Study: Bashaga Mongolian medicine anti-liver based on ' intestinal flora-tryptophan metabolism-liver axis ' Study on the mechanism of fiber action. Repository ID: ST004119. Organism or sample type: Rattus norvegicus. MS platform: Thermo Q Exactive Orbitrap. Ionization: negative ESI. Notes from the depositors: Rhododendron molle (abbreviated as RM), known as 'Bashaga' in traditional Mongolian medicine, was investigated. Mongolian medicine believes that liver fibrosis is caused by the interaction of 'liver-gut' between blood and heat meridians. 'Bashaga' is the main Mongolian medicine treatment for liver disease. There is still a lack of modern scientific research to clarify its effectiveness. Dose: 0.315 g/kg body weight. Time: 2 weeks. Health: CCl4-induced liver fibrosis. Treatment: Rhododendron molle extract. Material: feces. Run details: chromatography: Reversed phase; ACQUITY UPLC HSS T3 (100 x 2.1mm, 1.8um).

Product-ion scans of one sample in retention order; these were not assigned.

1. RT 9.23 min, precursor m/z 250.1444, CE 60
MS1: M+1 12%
53.9805 47
182.0781 57
234.1118 90
250.1450 100

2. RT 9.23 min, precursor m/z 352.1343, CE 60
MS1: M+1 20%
54.8270 3
60.6497 3
66.9018 3
71.6991 3
74.4519 3
85.6681 4
92.3441 5
93.5639 3
99.9242 100
193.3679 3
265.5284 4

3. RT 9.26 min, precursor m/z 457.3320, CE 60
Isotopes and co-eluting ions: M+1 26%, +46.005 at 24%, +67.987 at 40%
55.6311 17
61.3205 17
61.5560 16
76.7341 18
85.9155 17
90.6732 18
92.3411 100
120.7264 27
412.7121 21

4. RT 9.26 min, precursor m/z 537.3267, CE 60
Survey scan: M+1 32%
60.0911 47
63.9475 39
69.9975 48
78.9571 54
79.9558 57
95.9509 100
194.1426 48
520.9607 64

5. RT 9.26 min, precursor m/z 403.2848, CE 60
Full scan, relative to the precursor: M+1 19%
50.8394 47
64.5498 43
71.9982 46
92.3421 100
92.6913 48
106.0980 50
111.2694 50

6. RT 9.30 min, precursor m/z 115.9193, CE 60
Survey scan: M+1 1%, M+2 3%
99.9243 100
100.9245 4
115.9193 12

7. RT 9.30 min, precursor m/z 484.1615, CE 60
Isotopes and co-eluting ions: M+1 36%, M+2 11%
58.9578 5
61.9868 36
90.1192 7
99.9243 100
100.9320 7
115.9193 14
116.9270 86
148.1738 5
310.0342 6
404.7823 7

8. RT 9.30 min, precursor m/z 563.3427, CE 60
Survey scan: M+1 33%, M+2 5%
52.3982 34
58.5945 42
61.9868 100
87.3644 45
92.3397 74
92.3450 91
195.6802 47
521.0275 57

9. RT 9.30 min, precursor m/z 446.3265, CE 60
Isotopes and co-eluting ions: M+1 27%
56.9136 87
61.0738 99
61.9871 80
181.1861 94
246.9647 97
297.2888 97
314.8573 96
318.3723 100

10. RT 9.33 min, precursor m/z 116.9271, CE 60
99.9243 100
100.9244 14
116.9271 13

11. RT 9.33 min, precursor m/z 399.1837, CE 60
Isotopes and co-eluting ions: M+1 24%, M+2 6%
99.9243 100
100.9242 6
100.9321 6
115.9191 20
116.9271 95
117.9274 6

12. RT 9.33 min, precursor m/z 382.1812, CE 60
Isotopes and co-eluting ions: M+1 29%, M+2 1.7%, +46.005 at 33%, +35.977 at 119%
53.1943 5
54.3927 5
68.2000 5
73.2606 5
92.3415 25
97.5180 6
99.9243 100
116.9270 7
313.4392 7
